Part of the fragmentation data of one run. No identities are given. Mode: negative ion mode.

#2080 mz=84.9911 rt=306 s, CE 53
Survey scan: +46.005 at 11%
# MZ,I
84.9913,100
60.8855,7
67.2808,5

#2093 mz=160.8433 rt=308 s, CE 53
# MZ,I
160.8434,100
91.9902,1
55.0826,1
128.1410,1

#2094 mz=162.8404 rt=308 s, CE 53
# MZ,I
162.8404,100
61.9884,9
118.9939,4
71.0928,1

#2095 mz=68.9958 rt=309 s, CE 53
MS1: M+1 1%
# MZ,I
56.9912,100

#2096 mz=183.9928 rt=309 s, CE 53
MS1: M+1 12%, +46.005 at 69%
# MZ,I
68.9958,100
69.9992,44
113.9903,22
112.9869,8
137.9065,7

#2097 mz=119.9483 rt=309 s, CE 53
# MZ,I
61.9883,100

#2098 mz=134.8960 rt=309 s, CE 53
# MZ,I
134.8961,100
99.9268,70
91.9892,7
91.9941,5
77.9328,4
105.9489,4
118.0396,4
65.9986,4
123.9152,4

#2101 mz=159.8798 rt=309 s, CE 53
# MZ,I
141.8699,100
61.9883,63
159.8799,62
91.9929,27

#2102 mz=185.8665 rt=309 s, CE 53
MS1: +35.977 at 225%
# MZ,I
61.9884,100
139.8741,77
157.8840,33
139.9039,21
91.9894,20
160.8863,13
134.0908,11
70.9822,10
102.9518,10
70.1004,9

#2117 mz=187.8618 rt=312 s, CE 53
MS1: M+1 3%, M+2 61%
# MZ,I
61.9883,100
141.8694,68
159.8799,46
187.8620,6

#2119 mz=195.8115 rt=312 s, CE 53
# MZ,I
160.8433,100
195.8116,19
178.9043,18
61.9884,9
117.9304,5

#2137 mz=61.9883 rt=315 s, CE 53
# MZ,I
61.9884,100

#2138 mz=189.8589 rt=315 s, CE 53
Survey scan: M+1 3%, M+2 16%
# MZ,I
61.9883,100
143.8665,60
161.8771,37
189.8596,7

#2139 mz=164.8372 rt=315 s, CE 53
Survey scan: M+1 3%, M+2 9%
# MZ,I
164.8374,100
96.9611,5
91.9922,4
68.0836,2
65.9985,2

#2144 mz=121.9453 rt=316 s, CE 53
# MZ,I
61.9883,100

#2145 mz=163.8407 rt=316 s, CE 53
# MZ,I
66.0098,100
163.8408,47
61.9884,27
91.9911,22
85.0442,11
66.0748,10

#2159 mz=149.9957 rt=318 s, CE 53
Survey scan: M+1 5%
# MZ,I
149.9957,100
106.0059,54
91.9902,16
58.9059,10

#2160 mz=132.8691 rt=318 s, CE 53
# MZ,I
132.8693,100
68.9958,63
112.9870,10
115.9218,3

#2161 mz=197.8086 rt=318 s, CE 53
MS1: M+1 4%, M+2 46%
# MZ,I
162.8404,100
61.9883,35
197.8085,35
160.8436,27
68.9958,12
103.9775,4

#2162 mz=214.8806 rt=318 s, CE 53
# MZ,I
122.8956,100
61.9884,91
178.9043,70
100.9271,19
186.8989,10
99.9271,9
91.9914,6

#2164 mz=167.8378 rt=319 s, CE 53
# MZ,I
132.8692,100
167.8380,6
66.0097,4

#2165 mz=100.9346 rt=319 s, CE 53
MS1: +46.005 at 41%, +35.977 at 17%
# MZ,I
100.9350,100
91.9921,25
53.9567,13

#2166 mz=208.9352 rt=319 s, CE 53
# MZ,I
154.9491,100
61.9883,63
91.9926,50
68.9959,48
198.9433,40

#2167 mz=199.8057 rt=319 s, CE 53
# MZ,I
162.8404,100
164.8374,88
199.8060,39
61.9883,22
187.8376,11
91.0812,9
75.9157,8

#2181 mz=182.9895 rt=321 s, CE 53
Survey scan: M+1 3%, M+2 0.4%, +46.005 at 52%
# MZ,I
68.9959,100
112.9871,25

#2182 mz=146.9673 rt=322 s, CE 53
# MZ,I
61.9883,100

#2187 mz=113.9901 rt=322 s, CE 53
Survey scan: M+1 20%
# MZ,I
69.9993,100
68.9958,100
57.5013,8
51.6611,7
56.4744,6

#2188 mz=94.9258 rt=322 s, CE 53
# MZ,I
94.9259,100
62.0661,21
51.0467,17

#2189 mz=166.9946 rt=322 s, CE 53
# MZ,I
68.9959,100
132.8694,62
118.8453,8
154.8008,8
111.0683,7

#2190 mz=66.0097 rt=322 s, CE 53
# MZ,I
66.0098,100
53.9679,1
56.0656,1

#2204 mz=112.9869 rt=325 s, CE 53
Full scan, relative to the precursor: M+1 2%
# MZ,I
68.9958,100

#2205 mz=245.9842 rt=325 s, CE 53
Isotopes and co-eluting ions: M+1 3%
# MZ,I
61.9883,100

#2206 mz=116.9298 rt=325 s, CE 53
# MZ,I
99.9269,100
116.9300,57

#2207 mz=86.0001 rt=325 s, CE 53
# MZ,I
86.0002,100
78.3409,3
56.6993,3

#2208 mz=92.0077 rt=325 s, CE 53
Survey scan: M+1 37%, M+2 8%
# MZ,I
57.4882,100
61.5306,98
58.5858,97

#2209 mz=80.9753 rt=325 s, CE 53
# MZ,I
63.5776,100
66.6164,96
55.5118,90

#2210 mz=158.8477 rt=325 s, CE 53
# MZ,I
68.9958,100
158.8481,100
91.9898,15
148.6538,9
112.5421,9
62.4289,9
142.5309,9
63.3274,8

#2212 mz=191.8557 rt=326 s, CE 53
# MZ,I
61.9883,100
145.8635,35
163.8744,21
66.0101,10
91.9905,6
92.9993,5
71.0569,4
142.9774,4

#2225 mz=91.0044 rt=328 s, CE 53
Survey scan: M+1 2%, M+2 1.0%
# MZ,I
63.0046,100
71.9690,93
85.9578,92
57.9907,78

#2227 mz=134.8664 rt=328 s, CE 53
# MZ,I
134.8669,100
99.9269,20
91.9934,3
91.9884,3
100.9033,1
87.9103,1

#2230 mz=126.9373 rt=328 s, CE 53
# MZ,I
82.9466,100
51.0705,6

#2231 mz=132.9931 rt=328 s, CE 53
# MZ,I
68.9959,100
112.9871,14
115.9224,7
91.9894,5

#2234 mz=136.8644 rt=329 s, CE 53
# MZ,I
136.8641,100
99.9269,26
65.9987,8
92.9211,8
93.0352,5
113.0979,4

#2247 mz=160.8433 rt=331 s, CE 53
# MZ,I
160.8433,100
91.9912,1
116.9300,1
78.0492,1

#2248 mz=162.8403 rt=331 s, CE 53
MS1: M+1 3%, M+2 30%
# MZ,I
162.8405,100
61.9883,7
118.9939,3
56.0858,1

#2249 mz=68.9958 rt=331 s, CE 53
# MZ,I
52.1169,100

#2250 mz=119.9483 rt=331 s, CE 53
# MZ,I
61.9884,100

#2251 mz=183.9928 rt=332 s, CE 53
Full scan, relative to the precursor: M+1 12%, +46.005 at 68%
# MZ,I
68.9959,100
69.9993,46
113.9903,18
112.9871,9
137.9066,7

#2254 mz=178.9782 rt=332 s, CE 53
# MZ,I
84.9913,100
100.9272,8
158.9523,7

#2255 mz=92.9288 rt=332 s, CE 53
# MZ,I
65.0146,100
92.9287,84
65.9987,36
64.0069,35

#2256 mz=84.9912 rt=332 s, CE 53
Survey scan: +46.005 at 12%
# MZ,I
84.9913,100
74.0982,6
59.9031,4
57.0721,4

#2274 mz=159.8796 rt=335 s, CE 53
# MZ,I
141.8696,100
159.8797,90
61.9885,35
91.9897,21
81.0932,14
108.1407,14

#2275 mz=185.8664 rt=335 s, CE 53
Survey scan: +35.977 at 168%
# MZ,I
61.9884,100
139.8741,60
139.9044,35
157.8846,35
91.9893,15

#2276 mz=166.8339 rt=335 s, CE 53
# MZ,I
68.9958,100
166.8353,45
93.8753,10
139.8777,9
80.0742,8
54.0318,8

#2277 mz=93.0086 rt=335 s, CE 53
# MZ,I
93.0103,100
65.0146,84
65.9986,32
64.0068,31

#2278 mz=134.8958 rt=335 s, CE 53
# MZ,I
134.8960,100
99.9268,77
100.4802,4
93.6339,4
102.3512,4
121.4954,4
96.7313,4
74.7151,4
52.5262,3

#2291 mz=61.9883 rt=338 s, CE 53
# MZ,I
61.9883,100

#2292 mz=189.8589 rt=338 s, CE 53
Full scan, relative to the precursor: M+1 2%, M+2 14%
# MZ,I
61.9883,100
143.8664,60
161.8769,37
189.8592,8

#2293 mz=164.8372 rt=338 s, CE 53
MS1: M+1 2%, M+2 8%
# MZ,I
164.8375,100
96.9610,5
91.9930,2
61.8890,2

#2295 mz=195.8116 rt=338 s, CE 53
# MZ,I
160.8433,100
195.8120,28
178.9045,28
61.9884,9
99.9270,7
76.9705,5
100.9273,5
117.9298,5

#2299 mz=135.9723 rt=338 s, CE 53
# MZ,I
135.9723,100
61.9883,100
100.9269,21
120.9746,13
80.9659,13
99.9267,12
65.9987,10
65.0149,10
51.9660,9

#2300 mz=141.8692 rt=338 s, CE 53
# MZ,I
99.9269,100
141.8694,86
115.0696,54
81.0885,53

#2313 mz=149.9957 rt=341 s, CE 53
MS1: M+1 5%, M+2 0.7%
# MZ,I
149.9958,100
106.0059,39
71.4979,15
64.1292,15
98.6111,14
64.0268,13

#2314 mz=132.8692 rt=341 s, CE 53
# MZ,I
132.8692,100
68.9958,48
112.9870,11
91.9911,3
115.9222,3

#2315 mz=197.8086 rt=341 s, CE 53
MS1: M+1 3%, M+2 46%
# MZ,I
162.8405,100
61.9883,44
160.8436,34
197.8092,30
68.9959,10
96.9612,7
91.9926,5

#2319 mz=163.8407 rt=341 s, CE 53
# MZ,I
66.0099,100
163.8409,34
91.9905,14
61.9884,8
136.0204,7

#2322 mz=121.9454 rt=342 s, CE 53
# MZ,I
61.9884,100

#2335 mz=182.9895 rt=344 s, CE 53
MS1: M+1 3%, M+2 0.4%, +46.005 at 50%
# MZ,I
68.9958,100
112.9870,28

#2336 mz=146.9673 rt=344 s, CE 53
# MZ,I
61.9883,100

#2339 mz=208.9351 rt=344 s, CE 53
# MZ,I
154.9484,100
61.9883,65
91.9903,56
160.4594,46
84.2044,43
94.3736,41
60.4758,40
60.3001,38

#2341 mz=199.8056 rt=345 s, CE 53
# MZ,I
164.8372,100
162.8406,88
199.8062,58
61.9883,33
91.8981,10
197.8166,10
53.0489,8

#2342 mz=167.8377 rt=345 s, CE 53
# MZ,I
132.8693,100
167.8377,8
66.0099,5
91.9900,4

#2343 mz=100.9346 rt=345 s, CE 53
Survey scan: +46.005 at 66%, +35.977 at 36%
# MZ,I
100.9349,100
54.3619,20

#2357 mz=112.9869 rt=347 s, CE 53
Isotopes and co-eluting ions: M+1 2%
# MZ,I
68.9958,100
112.9871,4

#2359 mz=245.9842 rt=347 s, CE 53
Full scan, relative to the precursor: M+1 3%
# MZ,I
61.9883,100

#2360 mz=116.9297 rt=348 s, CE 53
# MZ,I
99.9268,100
116.9299,54

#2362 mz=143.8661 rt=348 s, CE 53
# MZ,I
143.8668,100
91.9923,61
53.0089,43
62.9858,42

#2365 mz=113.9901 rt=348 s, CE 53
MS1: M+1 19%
# MZ,I
69.9993,100
68.9958,97
90.6994,10
66.1513,9
99.8192,9
65.3955,9
64.2754,8

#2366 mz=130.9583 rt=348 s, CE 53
# MZ,I
86.9406,100
73.7883,72
92.1728,68
60.5344,64
97.6803,64
91.8642,64

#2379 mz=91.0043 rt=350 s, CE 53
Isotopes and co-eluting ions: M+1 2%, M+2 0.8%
# MZ,I
71.9674,100
55.0270,79
55.7103,76

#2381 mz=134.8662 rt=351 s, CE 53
# MZ,I
134.8668,100
99.9268,7
91.9932,2
91.9882,2
65.0067,1

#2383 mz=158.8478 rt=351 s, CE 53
# MZ,I
158.8480,100
68.9958,78
91.9924,11
132.0161,7
70.0276,6
58.0422,5

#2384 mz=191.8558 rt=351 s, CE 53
# MZ,I
61.9883,100
145.8636,42
163.8741,35
66.0098,9
191.8560,6
92.9992,4

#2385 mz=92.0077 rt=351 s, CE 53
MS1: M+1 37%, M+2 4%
# MZ,I
61.5940,100
58.4114,100
81.3843,98
60.0736,91
60.4727,88
57.6806,87

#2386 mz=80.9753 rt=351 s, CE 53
# MZ,I
72.8437,100
73.1040,95

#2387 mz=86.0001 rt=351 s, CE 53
# MZ,I
86.0002,100
63.7982,5
82.2831,4
50.6430,4

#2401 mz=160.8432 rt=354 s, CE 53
# MZ,I
160.8434,100
91.9345,1
140.1607,1

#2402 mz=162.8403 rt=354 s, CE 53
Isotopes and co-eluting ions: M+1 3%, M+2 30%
# MZ,I
162.8405,100
61.9884,3
118.9939,2

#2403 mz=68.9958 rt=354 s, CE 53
# MZ,I
61.9280,100
61.1147,90

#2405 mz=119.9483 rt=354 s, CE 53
# MZ,I
61.9884,100

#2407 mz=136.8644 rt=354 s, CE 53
# MZ,I
136.8642,100
65.9986,15
92.9210,8
99.9268,7
93.0354,6

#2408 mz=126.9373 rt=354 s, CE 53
# MZ,I
82.9466,100
91.9913,13
59.9388,7
97.0437,6

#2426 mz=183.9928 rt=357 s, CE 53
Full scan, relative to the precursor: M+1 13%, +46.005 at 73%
# MZ,I
68.9959,100
69.9993,47
113.9905,20
137.9066,18
112.9869,12

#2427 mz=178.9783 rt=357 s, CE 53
# MZ,I
84.9912,100
91.9893,7
128.1500,7
100.9269,7
71.9662,7

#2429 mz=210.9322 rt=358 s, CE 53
# MZ,I
68.9960,100
154.9489,24
157.0917,22
99.0388,19
133.9348,18
77.1034,17
57.9874,16

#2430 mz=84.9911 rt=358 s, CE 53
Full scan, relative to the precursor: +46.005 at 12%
# MZ,I
84.9912,100
77.0915,7
64.3346,6
69.8689,6
65.6147,5
53.1509,5
53.4210,5
67.4888,5
54.8603,5
50.3330,4

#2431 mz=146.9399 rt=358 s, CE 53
# MZ,I
61.9883,100

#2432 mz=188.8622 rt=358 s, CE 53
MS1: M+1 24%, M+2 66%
# MZ,I
61.9883,100
142.8698,30
160.8806,20
91.9922,10
62.9852,8
128.8665,5
100.9548,5

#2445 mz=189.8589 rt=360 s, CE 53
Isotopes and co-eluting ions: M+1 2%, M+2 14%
# MZ,I
61.9884,100
143.8665,66
161.8771,45
189.8591,7

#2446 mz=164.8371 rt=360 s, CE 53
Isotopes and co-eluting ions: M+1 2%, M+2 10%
# MZ,I
164.8374,100
96.9612,3

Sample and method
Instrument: Thermo Q Exactive Orbitrap
Run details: run type: blank
Study: Rapid modulation of gut microbiota composition by hypothalamic circuits in mice
